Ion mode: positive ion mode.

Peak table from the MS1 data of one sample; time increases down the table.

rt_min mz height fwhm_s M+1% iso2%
2.78 853.099 4.8e1 2 - -
2.78 460.056 4.7e1 3 - -
2.78 422.129 4.5e1 4 - -
2.79 723.128 2.1e2 4 - -
2.79 850.128 1.8e2 3 35 68
2.79 836.107 1.3e2 3 - -
2.79 770.110 9.6e1 3 50 -
2.79 773.117 8.6e1 5 - -
2.79 854.114 5.7e1 4 - -
2.80 319.128 1.2e2 2 - -
2.80 355.112 9.8e1 3 - -
2.80 838.107 9.2e1 4 - -
2.80 250.002 6.0e1 4 - -
2.80 252.969 5.7e1 6 - -
2.81 193.144 1.2e2 3 - -
2.81 194.138 8.2e1 4 - -
2.81 371.024 5.7e1 2 - -
2.85 353.073 1.4e2 3 - -
2.85 459.046 1.3e2 3 - -
2.85 789.214 8.8e1 3 52 -
2.85 191.023 7.5e1 5 - -
2.85 322.991 6.4e1 3 - -
2.86 113.965 1.0e2 64 - -
2.86 350.068 9.9e1 2 - -
2.86 135.103 8.6e1 3 - -
2.86 137.060 6.7e1 4 - -
2.86 139.990 5.8e1 12 - -
2.86 474.178 4.5e1 3 - -
2.87 140.955 7.2e1 11 - -
2.87 114.958 5.2e1 6 - -
2.87 178.993 4.5e1 9 - -
2.88 101.009 4.6e1 15 - -
2.90 281.000 6.0e1 4 - -
2.90 621.296 5.9e1 4 - -
2.91 435.021 2.2e2 3 - -
2.91 285.988 2.0e2 4 - -
2.91 350.989 1.9e2 3 - -
2.91 430.018 1.6e2 2 - -
2.91 157.976 1.6e2 4 - -
2.91 352.982 9.0e1 2 - -
2.91 441.017 8.9e1 2 - -
2.91 561.906 6.7e1 3 - -
2.91 682.997 6.3e1 2 - -
2.91 242.993 5.3e1 4 - -
2.91 183.955 5.0e1 4 - -
2.91 318.936 4.7e1 4 - -
2.91 250.969 4.6e1 3 - -
2.91 316.935 4.3e1 3 - -
2.92 284.991 1.2e2 4 - -
2.92 130.065 1.2e2 5 - -
2.92 213.037 1.2e2 4 - -
2.92 244.976 1.1e2 4 - -
2.92 159.971 8.6e1 5 - -
2.92 564.901 7.8e1 3 - -
2.92 322.024 6.7e1 4 - -
2.93 147.936 6.2e1 18 - -
2.94 297.083 5.1e1 21 - -
2.96 114.962 5.8e1 5 - -
2.96 133.976 5.3e1 5 - -
2.97 298.095 1.5e2 3 - -
2.97 139.988 7.4e1 9 - -
2.97 182.963 5.6e1 24 - -
2.98 184.985 1.7e2 8 - -
2.98 140.993 1.0e2 4 - -
2.98 140.952 7.7e1 10 - -
2.99 141.962 1.3e2 4 - -
2.99 611.162 7.3e1 3 - -
3.00 449.110 1.5e2 3 - -
3.00 355.094 9.5e1 4 - -
3.00 160.079 8.3e1 4 - -
3.01 355.099 6.8e1 5 - -
3.03 398.024 1.9e2 5 - -
3.03 474.972 1.4e2 4 - -
3.03 1378.019 1.1e2 4 45 -
3.03 901.038 9.4e1 3 - -
3.03 916.069 8.9e1 3 - -
3.03 470.978 7.7e1 5 - -
3.03 794.907 7.7e1 4 46 53
3.03 579.062 7.5e1 4 - -
3.03 714.948 5.9e1 5 - -
3.03 926.996 5.9e1 2 - -
3.03 672.013 5.2e1 4 - -
3.03 448.975 5.1e1 3 - -
3.03 415.019 4.9e1 4 - -
3.03 917.049 4.3e1 3 - -
3.04 899.043 1.5e2 3 - -
3.04 114.037 1.5e2 3 - -
3.04 769.978 1.4e2 3 - -
3.04 577.071 1.2e2 4 - -
3.04 509.951 1.1e2 3 - -
3.04 771.965 1.0e2 3 - -
3.04 616.085 8.0e1 3 - -
3.04 316.946 7.5e1 5 - -
3.04 927.994 7.3e1 4 - -
3.04 918.057 6.7e1 3 - -
3.04 819.087 6.0e1 2 - -
3.04 451.979 5.9e1 4 - -
3.04 928.983 5.5e1 2 88 -
3.04 1377.012 5.1e1 3 - -
3.04 821.083 5.1e1 5 - -
